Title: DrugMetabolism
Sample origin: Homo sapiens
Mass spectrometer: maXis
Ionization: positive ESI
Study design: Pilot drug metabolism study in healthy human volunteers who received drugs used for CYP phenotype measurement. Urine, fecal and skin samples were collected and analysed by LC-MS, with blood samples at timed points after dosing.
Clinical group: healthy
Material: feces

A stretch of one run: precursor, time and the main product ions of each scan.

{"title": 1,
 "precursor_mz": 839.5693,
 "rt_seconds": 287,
 "ions": [[839.5704, 100], [835.6157, 1], [836.6154, 1]]}

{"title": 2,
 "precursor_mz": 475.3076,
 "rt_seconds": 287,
 "ions": [[475.3056, 100], [473.3453, 49], [89.0557, 3], [133.0834, 3], [177.1114, 3], [472.7974, 2]]}

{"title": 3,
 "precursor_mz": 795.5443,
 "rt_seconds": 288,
 "ions": [[795.5439, 100], [791.5943, 1]]}

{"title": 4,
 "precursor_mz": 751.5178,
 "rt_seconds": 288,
 "ions": [[751.5178, 100]]}

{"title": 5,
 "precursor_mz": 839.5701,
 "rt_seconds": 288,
 "ions": [[839.5694, 100], [835.6190, 1], [836.6083, 1]]}

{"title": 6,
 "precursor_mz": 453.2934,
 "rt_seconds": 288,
 "ions": [[453.2935, 100], [133.0835, 6], [177.1124, 2], [89.0541, 2], [450.7892, 1], [85.0950, 1], [450.2858, 1], [99.1133, 1], [265.1639, 1], [442.8006, 1], [155.0916, 1], [102.0633, 1], [111.0699, 1], [451.3597, 1], [199.1270, 1], [443.3177, 1], [188.1013, 1], [362.2237, 1]]}

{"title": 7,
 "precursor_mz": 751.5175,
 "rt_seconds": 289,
 "ions": [[751.5176, 100], [747.5750, 1]]}

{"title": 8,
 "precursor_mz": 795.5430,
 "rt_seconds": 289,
 "ions": [[795.5438, 100], [791.5915, 1]]}

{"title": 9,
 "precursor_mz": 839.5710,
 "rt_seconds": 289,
 "ions": [[839.5695, 100], [835.6125, 1], [836.6128, 1]]}

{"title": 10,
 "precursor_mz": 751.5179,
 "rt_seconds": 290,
 "ions": [[751.5173, 100]]}

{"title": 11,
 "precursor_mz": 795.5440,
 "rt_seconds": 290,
 "ions": [[795.5438, 100]]}

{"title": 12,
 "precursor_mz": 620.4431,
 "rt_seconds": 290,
 "ions": [[620.4426, 100], [540.0085, 6], [477.9893, 2], [393.9742, 2]]}
